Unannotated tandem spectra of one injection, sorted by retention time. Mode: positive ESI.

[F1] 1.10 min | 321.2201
89.9149,69; 138.9570,53;
142.0384,58; 162.9711,1000;
163.9700,86; 164.9704,125;
167.9721,53; 180.9823,79;
198.9982,72; 211.0963,71;
217.8584,69; 226.9224,75;
239.1689,53; 240.9870,428;
241.9861,106; 242.9800,103;
258.9962,53; 319.2213,158

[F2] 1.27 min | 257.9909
134.9539,366; 135.8909,50;
147.1213,44; 163.1466,53;
178.0511,43; 178.9443,1000;
179.9533,107; 180.9437,128;
189.1636,123; 196.9552,74;
197.9666,57; 198.9518,45;
212.9727,93

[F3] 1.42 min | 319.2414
134.9790,43; 158.9773,71;
162.9710,1000; 164.9655,67;
179.9566,46; 180.9841,154;
182.9782,51; 195.0130,48;
198.9938,40; 201.8792,40;
209.0885,40; 218.9820,55;
239.9144,53; 240.9858,501;
241.9873,55; 242.9798,69;
243.0846,50; 317.2047,72

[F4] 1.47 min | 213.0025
97.9928,169; 106.9977,229;
116.0063,61; 125.9838,65;
134.9559,40; 134.9769,51;
135.0533,62; 137.0005,1000;
138.0010,64; 146.0056,449;
147.0031,117; 157.9802,41;
176.0067,333; 194.9881,58

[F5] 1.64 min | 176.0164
73.9144,62; 97.9920,580;
98.9902,56; 99.9857,104;
100.0742,92; 101.0024,201;
105.9828,65; 106.9981,499;
107.9958,63; 116.0023,177;
125.0102,61; 136.9995,1000;
138.0002,156; 140.0129,92;
140.1118,59; 146.0049,454;
147.0035,173; 158.0177,67

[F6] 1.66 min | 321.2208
122.9533,104; 159.1129,67;
162.9727,1000; 163.9730,99;
163.9977,75; 164.9685,121;
166.9728,89; 180.9816,189;
189.0394,82; 204.9591,104;
240.9868,412; 241.9833,82;
242.9834,117; 244.9906,79;
245.0841,74; 256.8918,75;
319.1894,72; 319.2192,208

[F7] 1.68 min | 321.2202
114.0755,55; 118.9607,49;
126.9466,81; 162.9726,1000;
163.9724,85; 164.9744,83;
180.9826,180; 182.9809,61;
193.1110,62; 240.9868,303;
241.9905,70; 242.0369,49;
242.9743,51; 244.9680,52;
247.1229,53; 258.9982,100;
300.8011,66; 319.2279,94

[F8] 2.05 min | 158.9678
97.9678,47; 97.9929,1000;
98.9911,129; 106.9585,55;
106.9989,596; 107.9958,170;
108.9938,93; 109.9911,54;
112.9349,50; 115.9648,53;
116.0037,304; 116.9744,96;
136.9998,453; 137.1104,52;
140.9945,49; 141.9542,78;
146.0057,433; 147.0055,51

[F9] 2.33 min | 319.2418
101.0022,41; 161.9675,48;
162.9716,1000; 163.9748,96;
164.9728,49; 180.9825,94;
218.9827,45; 239.1013,43;
240.9871,814; 241.9894,60;
242.9805,83; 243.9713,49;
258.9993,51; 280.1265,44;
317.2062,69

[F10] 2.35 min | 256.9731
52.9946,75; 119.0824,136;
132.9381,124; 133.9175,78;
134.9566,283; 135.1133,127;
141.0912,75; 147.0417,96;
147.1117,72; 148.9084,82;
176.9470,166; 178.9451,1000;
179.9641,312; 189.1608,219;
196.9543,219; 212.9614,91;
217.1247,84; 228.1150,74

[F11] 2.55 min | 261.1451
134.9753,551; 136.9492,1000;
162.9723,715; 173.0553,469;
180.9431,572; 184.0267,612;
197.9841,572; 198.9598,531;
199.0525,561; 202.0288,469;
203.1194,500; 225.0044,521;
232.1113,561; 258.9582,602;
259.0238,521; 259.0967,551;
259.1061,480; 259.2574,561

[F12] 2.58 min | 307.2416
102.0067,51; 116.9676,46;
127.1103,50; 152.9389,80;
173.1523,46; 190.0339,70;
193.9332,48; 214.9908,50;
220.0641,49; 223.1306,51;
230.9590,142; 233.1314,49;
237.1828,56; 248.9896,46;
260.0240,50; 264.8604,48;
305.1559,1000; 305.2037,81

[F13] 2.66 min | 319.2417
105.0708,77; 120.9815,70;
128.9501,80; 146.0079,77;
162.9722,1000; 170.9697,82;
180.9827,275; 205.0871,77;
211.9963,68; 239.9542,90;
240.9864,614; 241.9890,126;
242.9804,82; 261.1452,61;
279.7432,92; 280.1195,66;
287.7828,65; 304.1098,75

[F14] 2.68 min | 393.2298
149.0195,1000; 179.9620,547;
186.0766,547; 210.0710,523;
228.9598,639; 235.9174,663;
238.9444,582; 246.9540,523;
249.0415,570; 256.9332,523;
275.9947,489; 297.0813,605;
305.9491,674; 333.9093,512;
334.9138,500; 348.9238,558;
352.0798,651; 391.2108,617

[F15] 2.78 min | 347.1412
178.0455,1000; 185.1165,213;
191.0283,294; 192.0643,218;
194.0052,213; 200.8650,223;
213.1252,227; 217.0860,256;
235.1280,232; 236.9332,218;
240.9017,218; 252.0655,223;
288.0800,247; 308.7960,327;
329.1075,450; 345.1120,265;
345.2080,303; 345.2411,540

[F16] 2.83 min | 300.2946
140.1402,1000; 153.1298,391;
162.9719,664; 183.9784,323;
197.0976,335; 198.0925,323;
219.1042,335; 221.1193,323;
222.0109,335; 223.9437,435;
235.1670,410; 237.9654,317;
239.1074,348; 240.9875,609;
241.0132,323; 257.2482,540;
263.7314,354; 298.1406,360

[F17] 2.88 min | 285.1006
168.0881,345; 171.1415,310;
188.0990,292; 201.0005,292;
202.1251,303; 203.0543,297;
205.0529,542; 205.1313,1000;
205.1727,303; 205.9774,303;
217.1236,351; 217.9640,351;
221.9963,310; 235.1200,345;
245.0589,333; 265.1098,303;
267.0708,315; 269.2250,303

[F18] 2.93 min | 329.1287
97.9334,985; 125.9707,985;
134.0511,836; 136.1237,716;
162.9771,626; 177.0051,1000;
194.1274,776; 219.0910,761;
247.0290,806; 249.9939,940;
250.1072,731; 251.0493,671;
252.1131,701; 271.0211,641;
283.1861,656; 285.2832,880;
308.9712,776; 327.1905,641

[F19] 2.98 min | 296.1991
101.9505,495; 141.1242,495;
147.1164,450; 158.9642,450;
161.1317,771; 161.9953,505;
179.1503,441; 179.9614,532;
181.0796,450; 218.9691,1000;
234.1095,468; 237.2213,523;
253.1435,725; 257.2455,716;
267.1993,486; 274.1031,477;
277.1496,523; 294.1312,991

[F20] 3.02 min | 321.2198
109.8970,86; 162.9711,1000;
163.9763,142; 164.9671,82;
175.0642,94; 180.9890,84;
217.1627,96; 240.9858,456;
241.9891,111; 242.9766,140;
244.9870,61; 245.1339,121;
258.9982,73; 319.1445,50;
319.2224,98

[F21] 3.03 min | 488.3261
99.8652,271; 201.0004,265;
237.0679,284; 253.1347,348;
295.1801,316; 307.2486,265;
309.2333,342; 329.2157,355;
344.2657,277; 351.0270,265;
367.1568,336; 386.2262,368;
390.2733,277; 406.9498,265;
413.2681,948; 470.2877,1000;
471.3038,516; 481.5020,284

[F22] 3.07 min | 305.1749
138.0609,78; 148.0375,77;
160.0354,73; 164.0318,101;
177.0992,138; 186.0410,70;
189.0693,72; 190.0748,104;
191.0782,102; 194.0782,402;
201.0636,137; 205.0934,180;
218.0706,73; 229.0609,73;
233.0954,157; 244.0823,93;
261.0860,1000; 262.0914,132

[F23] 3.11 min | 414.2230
88.9099,414; 139.0326,437;
175.1170,351; 179.9647,406;
180.0822,359; 220.9303,437;
254.9083,375; 279.8735,430;
289.0000,430; 303.9819,359;
320.9520,383; 335.2454,391;
338.1158,625; 361.2397,430;
373.2038,383; 377.1437,422;
411.2379,828; 412.2421,1000

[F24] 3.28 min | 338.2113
139.0745,215; 167.0830,206;
179.9644,1000; 181.9025,223;
183.0679,385; 197.9695,409;
215.9877,231; 249.1854,243;
256.1915,445; 257.9769,753;
258.9537,299; 258.9777,299;
261.0831,660; 275.1949,344;
277.2154,259; 278.1711,842;
279.0897,296; 279.1755,299

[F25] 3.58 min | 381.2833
132.9816,242; 162.9745,275;
174.9745,319; 185.0948,231;
242.9137,264; 250.1479,231;
262.1174,297; 285.2460,242;
289.1112,302; 303.0879,258;
307.2242,258; 310.1159,313;
312.1169,286; 318.2190,225;
319.0325,258; 333.0111,330;
378.3268,269; 379.2402,1000

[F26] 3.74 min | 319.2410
84.9629,70; 143.0816,77;
158.9547,80; 162.9720,1000;
163.9668,75; 164.9676,143;
169.0262,68; 170.2004,60;
180.9799,148; 204.1478,75;
239.1738,95; 239.9113,72;
240.2721,60; 240.9858,560;
241.9881,65; 243.9791,80;
258.9950,58; 308.9082,75

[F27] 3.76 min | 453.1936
161.0720,553; 216.9164,631;
226.1315,487; 263.0820,579;
263.1369,461; 306.6700,750;
365.8730,618; 373.2074,592;
375.2249,500; 377.2283,605;
377.9130,1000; 379.1443,631;
418.0988,553; 451.2039,447

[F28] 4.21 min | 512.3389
201.0989,873; 216.9980,964;
277.1756,764; 354.8816,746;
357.1611,782; 366.9047,764;
382.1996,855; 401.9979,746;
405.1045,1000; 415.8505,764;
424.4953,819; 428.5111,891;
432.2685,819; 434.8544,764;
435.0869,746; 445.8090,800;
486.8443,800; 510.3523,782

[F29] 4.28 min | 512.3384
164.1046,783; 206.0403,750;
226.9493,967; 227.1322,733;
314.8446,750; 354.2010,1000;
356.1512,867; 365.2070,950;
395.0574,917; 397.2322,850;
401.3684,700; 408.9479,767;
416.0217,800; 418.8845,767;
430.8882,700; 438.0443,717;
468.8170,717; 478.4152,700

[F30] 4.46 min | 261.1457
103.0102,386; 116.9783,377;
129.9873,368; 132.0993,500;
160.0454,421; 165.0185,439;
168.9479,377; 187.1121,456;
198.9598,482; 206.0801,430;
207.0470,351; 215.1025,351;
218.8669,395; 222.1178,377;
223.0442,439; 235.9965,403;
259.1516,395; 259.2834,1000

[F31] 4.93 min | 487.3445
105.0502,105; 121.0639,230;
127.1100,99; 132.0774,86;
149.0807,101; 164.1058,801;
165.1095,164; 190.0895,78;
191.1133,88; 220.1287,80;
346.2439,571; 347.2352,228;
374.2286,1000; 375.2377,84;
376.2332,86; 406.1707,76;
418.8837,84; 426.1823,84

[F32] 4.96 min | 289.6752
121.0629,1000; 141.0696,151;
158.0078,169; 160.1332,157;
171.0189,151; 178.0815,141;
187.0798,160; 209.0938,154;
213.1162,169; 223.0351,154;
227.0691,194; 235.1746,160;
240.1002,640; 257.1145,166;
272.1480,545; 279.1091,144;
280.1325,147; 281.1501,448

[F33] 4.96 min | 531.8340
122.0630,89; 133.0686,101;
164.1045,98; 213.0668,69;
218.0254,84; 255.0951,82;
278.8448,89; 336.7074,82;
341.1777,80; 363.0416,84;
415.0757,94; 432.1476,96;
482.7820,82; 488.1627,73;
527.3206,114; 528.3284,1000;
528.4180,110; 529.3321,272

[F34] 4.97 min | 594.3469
110.0950,102; 168.0646,74;
220.0343,66; 259.1866,86;
277.9416,90; 375.2396,81;
390.2362,66; 483.1100,71;
485.4532,83; 526.3240,1000;
527.3242,421; 528.3318,90;
545.2912,73; 548.3046,162;
549.3046,76; 550.2846,78;
588.2894,73; 591.2900,100

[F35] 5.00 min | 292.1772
94.9817,76; 121.0640,489;
154.0515,125; 157.0257,83;
159.0072,83; 169.0596,78;
214.1170,83; 214.9289,81;
223.0705,95; 240.1023,287;
255.0589,111; 270.1433,83;
272.1472,428; 281.1536,1000;
281.2465,84; 284.0612,92;
284.1377,81; 290.1585,410

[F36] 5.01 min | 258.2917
133.1057,297; 135.8938,292;
159.1302,251; 162.9712,303;
163.9719,251; 176.9016,297;
179.9616,1000; 180.8037,251;
186.9215,308; 193.1218,246;
196.1344,231; 196.9526,236;
199.9830,251; 202.0486,231;
202.0740,303; 207.1692,369;
214.9128,231; 256.2665,246

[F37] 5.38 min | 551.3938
161.9142,86; 263.1300,639;
279.2010,111; 295.1571,1000;
296.1579,218; 299.1876,87;
313.1622,548; 314.1680,151;
323.1768,104; 350.9041,89;
392.2340,99; 434.1084,111;
441.1489,87; 451.2387,89;
474.1480,86; 477.1100,100;
520.3654,91; 537.3475,151

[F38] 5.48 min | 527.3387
164.1033,104; 181.0502,81;
186.0867,258; 187.0932,106;
211.0702,87; 223.1290,366;
224.1307,98; 269.1305,83;
279.1878,87; 298.1868,100;
307.2209,91; 363.1523,98;
396.2155,117; 414.2248,1000;
415.2246,272; 453.8937,87;
525.3000,89; 525.4083,102

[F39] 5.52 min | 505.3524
47.9081,58; 127.1142,64;
132.0789,104; 149.0795,117;
164.1048,976; 165.1112,125;
190.0804,60; 191.0843,95;
220.9331,68; 346.2348,483;
347.2385,213; 348.2466,66;
374.2327,1000; 375.2351,206;
376.2393,88; 392.8730,71;
412.1339,68; 472.9330,56

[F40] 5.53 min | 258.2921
91.0527,398; 119.0867,478;
133.0975,478; 134.9582,469;
148.1224,504; 149.0395,451;
165.1645,434; 168.0830,504;
175.9660,425; 176.1218,575;
179.9610,1000; 189.1627,628;
190.1724,389; 207.1696,672;
217.9965,425; 220.2060,389;
256.2652,389; 256.2958,619

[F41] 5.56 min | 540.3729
165.0776,449; 255.0258,589;
269.1045,477; 272.1527,449;
273.1024,439; 330.8322,421;
361.8852,458; 390.2305,636;
430.2030,542; 457.3690,598;
469.7141,458; 480.4768,533;
489.4839,1000; 498.4908,533;
510.0004,495; 519.4855,495;
528.4880,524; 538.0015,533

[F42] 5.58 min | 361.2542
149.0639,494; 214.9162,483;
230.0242,550; 260.9688,494;
265.0519,674; 280.9068,506;
282.9039,1000; 282.9285,573;
283.9170,596; 322.1049,494;
323.1130,584; 328.2131,573;
329.1332,832; 329.3102,528;
331.1004,461; 343.2516,494;
359.1766,494; 359.2200,618

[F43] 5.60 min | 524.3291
164.1067,287; 165.0982,92;
186.0860,169; 220.9126,94;
223.1280,520; 223.1666,92;
224.1339,99; 270.0948,86;
367.8443,110; 374.2351,90;
375.2253,107; 377.1129,88;
396.2216,143; 397.2221,107;
414.2214,1000; 415.2279,169;
443.1501,94; 448.0615,134

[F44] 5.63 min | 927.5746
135.0576,731; 294.1859,612;
452.9483,642; 549.2775,627;
652.8000,627; 726.1104,746;
731.7094,791; 743.7427,687;
769.8533,657; 770.1792,731;
779.7700,612; 813.3935,672;
823.7344,746; 829.4050,642;
834.5084,687; 851.8229,851;
869.9901,627; 923.0175,1000

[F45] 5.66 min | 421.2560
146.9801,471; 149.0006,539;
149.0224,657; 272.2873,500;
288.9196,735; 303.9054,559;
321.1410,853; 321.2142,471;
341.2556,461; 350.8875,1000;
355.1636,441; 357.1205,471;
375.8883,598; 379.1793,432;
382.1280,480; 388.0497,578;
388.3651,598; 419.7487,480

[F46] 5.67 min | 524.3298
164.1063,164; 165.1057,84;
177.2170,89; 186.0895,822;
223.1286,1000; 232.0919,81;
236.1558,76; 269.0913,75;
316.7440,94; 346.2344,87;
367.8859,81; 374.2386,83;
396.2140,339; 397.2094,95;
414.2241,629; 415.2322,210;
443.2544,76; 503.8189,95

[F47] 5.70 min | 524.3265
119.0758,160; 127.1148,236;
164.1055,338; 175.9184,209;
186.0864,806; 213.1165,171;
223.1282,361; 249.1732,167;
314.8481,205; 358.2119,160;
366.1432,293; 368.4509,171;
396.2126,506; 414.2240,1000;
414.3063,163; 415.2274,236;
480.7252,186; 522.5878,175

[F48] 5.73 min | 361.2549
134.9976,575; 158.9575,963;
161.1299,575; 162.0483,600;
164.8447,525; 220.1319,562;
226.9571,850; 234.1503,562;
277.1725,550; 282.9003,1000;
284.9166,550; 286.3097,875;
302.8996,537; 308.1597,762;
319.1569,588; 322.6723,537;
359.1760,537; 359.2174,713

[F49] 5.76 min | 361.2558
158.8817,419; 189.8526,381;
214.9128,419; 250.8219,409;
263.1591,466; 269.9110,543;
278.9281,505; 279.1508,438;
282.0848,419; 282.8996,1000;
284.8863,400; 286.3127,552;
298.0542,552; 303.8876,428;
320.9085,409; 325.0577,390;
325.6752,409; 359.2291,819

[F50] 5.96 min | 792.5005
101.0020,667; 133.9794,736;
226.9461,847; 347.2593,750;
350.9036,736; 361.2325,875;
390.1975,750; 591.8032,653;
623.8968,750; 683.2712,639;
683.7031,680; 717.0048,653;
717.7457,764; 718.3217,709;
721.7236,902; 722.0659,1000;
740.1854,639; 771.4822,694

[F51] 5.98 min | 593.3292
120.0178,427; 153.0531,427;
184.1049,473; 226.9459,455;
232.8910,418; 238.2090,418;
248.0916,645; 251.1371,427;
275.8551,436; 294.2504,409;
386.2492,409; 390.2807,445;
422.2934,427; 430.2922,409;
448.2118,409; 496.0215,455;
498.3336,464; 557.3212,1000

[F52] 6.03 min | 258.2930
95.0962,150; 99.1127,236;
101.9503,267; 105.0278,147;
111.1060,141; 121.1062,187;
123.1139,157; 126.0018,196;
134.1107,166; 142.0927,150;
162.1319,166; 162.9718,141;
179.9613,233; 181.0418,141;
190.9951,166; 208.1739,144;
211.0612,160; 256.2979,1000

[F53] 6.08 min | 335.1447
179.9623,235; 192.9284,225;
225.0732,278; 232.8580,230;
232.9521,235; 235.1231,225;
237.0711,241; 257.9748,251;
258.2773,1000; 259.1390,246;
268.0573,326; 275.0132,230;
277.0833,321; 277.2423,235;
278.9018,342; 289.1838,278;
300.9874,235; 333.2437,289

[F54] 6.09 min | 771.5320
194.9379,507; 226.9523,1000;
270.9816,789; 365.1613,535;
380.1952,493; 571.7766,704;
601.1611,521; 611.0294,493;
649.7982,507; 669.2719,789;
690.1097,535; 710.8265,634;
767.5800,577; 769.9750,606

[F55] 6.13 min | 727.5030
155.0592,383; 177.0448,400;
226.9489,1000; 256.9585,375;
302.1487,441; 335.1232,958;
335.1867,400; 361.2356,408;
402.1702,450; 419.1901,450;
479.9401,458; 497.2953,508;
548.5564,392; 571.7766,441;
598.1102,500; 612.2748,433;
647.4767,400; 678.7121,408

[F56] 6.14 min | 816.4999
158.9647,515; 226.9484,950;
390.2023,653; 397.1965,446;
409.2015,386; 420.0136,396;
449.2328,436; 499.1078,436;
569.3251,485; 577.7601,376;
629.3383,436; 665.7444,535;
678.3615,446; 694.3386,1000;
695.3458,426; 703.2850,396;
761.3563,426; 770.6932,396

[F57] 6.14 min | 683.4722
155.0592,1000; 242.8704,849;
285.1252,792; 298.9123,887;
305.1382,792; 337.0988,924;
343.1479,830; 349.8461,754;
369.0319,811; 404.7568,717;
409.3022,698; 428.1699,792;
602.7335,679; 605.3995,773;
612.7822,754; 648.4343,679;
656.4972,830; 672.8036,905

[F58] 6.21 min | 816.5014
226.9483,400; 245.1429,270;
289.1957,298; 356.9057,265;
376.1805,530; 390.1932,1000;
449.2413,279; 538.2499,382;
652.3572,367; 678.3376,358;
694.3379,661; 695.3347,544;
713.4169,726; 721.3890,293;
729.3420,330; 754.8891,293;
759.4386,358; 760.4207,307

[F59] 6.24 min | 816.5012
226.9485,211; 288.1583,219;
390.1972,1000; 406.1970,262;
408.2112,176; 463.2487,229;
569.3007,183; 678.3409,476;
694.3419,537; 695.3400,237;
713.4236,499; 714.4256,369;
741.4117,191; 759.4200,288;
795.4706,234

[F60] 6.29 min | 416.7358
124.9986,390; 134.0949,545;
152.1084,700; 220.1675,667;
222.0794,415; 235.0752,569;
235.1017,472; 240.9882,390;
276.2821,390; 276.9541,399;
303.1361,1000; 309.9198,423;
350.8891,512; 365.7095,586;
388.0434,423; 388.2007,707;
409.7170,472; 414.2742,399

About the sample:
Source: Cyanobacteria
Mass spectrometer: maXis
Preparation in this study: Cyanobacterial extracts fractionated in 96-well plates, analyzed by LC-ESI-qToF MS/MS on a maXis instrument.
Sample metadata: method: LC-ESI-qToF MS/MS, maXis
Study: Cyanobacteria
